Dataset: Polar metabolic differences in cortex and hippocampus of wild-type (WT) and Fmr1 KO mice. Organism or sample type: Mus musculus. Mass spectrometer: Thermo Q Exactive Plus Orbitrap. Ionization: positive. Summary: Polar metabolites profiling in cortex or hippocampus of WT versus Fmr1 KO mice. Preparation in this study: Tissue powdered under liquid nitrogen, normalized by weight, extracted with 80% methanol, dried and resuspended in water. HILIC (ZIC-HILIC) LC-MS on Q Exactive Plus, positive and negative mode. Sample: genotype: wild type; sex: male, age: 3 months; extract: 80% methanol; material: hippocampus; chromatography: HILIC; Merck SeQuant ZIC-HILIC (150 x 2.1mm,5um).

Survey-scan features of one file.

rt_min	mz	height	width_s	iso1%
11.16	990.876	1.6e5	23	-
11.16	885.785	1.5e5	12	-
11.16	933.163	1.5e5	17	-
11.16	883.628	1.4e5	18	-
11.16	886.051	1.3e5	19	-
11.16	988.055	1.1e5	25	-
11.16	985.230	1.0e5	10	-
11.16	935.274	8.6e4	16	-
11.16	984.109	6.7e4	16	-
11.19	884.365	1.9e5	10	-
11.19	935.883	1.5e5	16	-
11.19	986.997	1.2e5	19	-
11.19	627.200	1.0e5	15	-
11.19	931.773	9.9e4	16	-
11.21	987.762	2.3e5	13	-
11.21	989.936	1.9e5	12	-
11.21	256.030	1.8e5	20	-
11.21	934.830	1.6e5	23	-
11.21	991.291	1.4e5	22	-
11.21	984.937	1.1e5	12	-
11.21	360.069	8.1e4	16	-
11.23	884.840	5.6e5	28	23
11.23	884.893	5.1e5	25	35
11.23	840.448	4.2e5	19	-
11.23	987.408	3.0e5	20	-
11.23	130.086	2.5e5	22	-
11.23	840.498	2.4e5	7	-
11.23	840.649	2.3e5	25	-
11.23	987.466	1.9e5	16	-
11.23	989.877	1.9e5	26	-
11.23	935.218	1.8e5	12	64
11.23	986.170	1.5e5	7	-
11.23	884.313	1.2e5	12	-
11.23	991.409	1.1e5	15	-
11.23	882.210	9.9e4	15	-
11.23	987.231	9.5e4	9	-
11.23	434.985	8.3e4	15	-
11.23	930.721	7.4e4	13	254
11.23	109.862	7.3e4	20	-
11.26	884.472	3.8e5	18	-
11.26	932.830	2.9e5	32	-
11.26	933.388	2.4e5	16	-
11.26	932.940	2.3e5	22	-
11.26	985.818	1.9e5	12	-
11.26	840.300	1.8e5	7	64
11.26	987.818	1.5e5	18	-
11.26	931.498	1.4e5	19	-
11.26	991.348	1.3e5	13	-
11.26	986.290	1.1e5	15	-
11.26	990.231	1.1e5	17	-
11.26	985.403	9.9e4	15	-
11.26	986.055	9.1e4	23	-
11.26	103.753	7.8e4	20	-
11.26	236.998	6.4e4	18	-
11.26	109.829	5.8e4	13	-
11.28	933.497	5.7e5	17	257
11.28	884.419	3.3e5	22	-
11.28	988.230	3.1e5	13	-
11.28	932.717	2.4e5	20	56
11.28	885.050	2.1e5	18	-
11.28	989.172	2.1e5	16	63
11.28	465.085	2.0e5	19	-
11.28	990.111	1.9e5	16	88
11.28	931.107	1.9e5	13	-
11.28	840.248	1.9e5	19	86
11.28	985.997	1.3e5	16	-
11.28	800.379	1.3e5	20	-
11.28	985.936	1.3e5	18	-
11.28	935.939	1.1e5	12	-
11.28	109.849	9.8e4	22	-
11.28	991.527	9.5e4	7	-
11.28	233.149	8.6e4	12	-
11.28	406.145	8.2e4	20	-
11.28	109.856	7.7e4	16	-
11.28	103.765	6.7e4	17	-
11.31	988.290	3.7e5	19	-
11.31	884.946	3.1e5	20	-
11.31	987.642	2.9e5	23	-
11.31	800.475	1.8e5	19	-
11.31	800.572	1.8e5	20	-
11.31	987.349	1.7e5	19	-
11.31	933.109	1.6e5	23	-
11.31	935.772	1.6e5	15	-
11.31	932.553	1.2e5	28	187
11.31	883.893	1.1e5	22	-
11.31	933.274	1.1e5	20	-
11.31	144.138	9.3e4	67	-
11.31	935.828	8.2e4	15	160
11.31	103.759	8.0e4	20	-
11.31	109.836	7.5e4	20	-
11.31	103.740	6.9e4	10	-
11.31	103.771	5.8e4	12	-
11.33	840.349	2.7e5	20	-
11.33	932.999	2.4e5	20	-
11.33	985.350	9.5e4	9	-
11.33	109.869	6.3e4	13	-
11.36	884.577	5.7e5	32	-
11.36	989.114	2.5e5	23	-
11.36	933.051	2.4e5	9	-
11.36	987.581	2.4e5	10	-
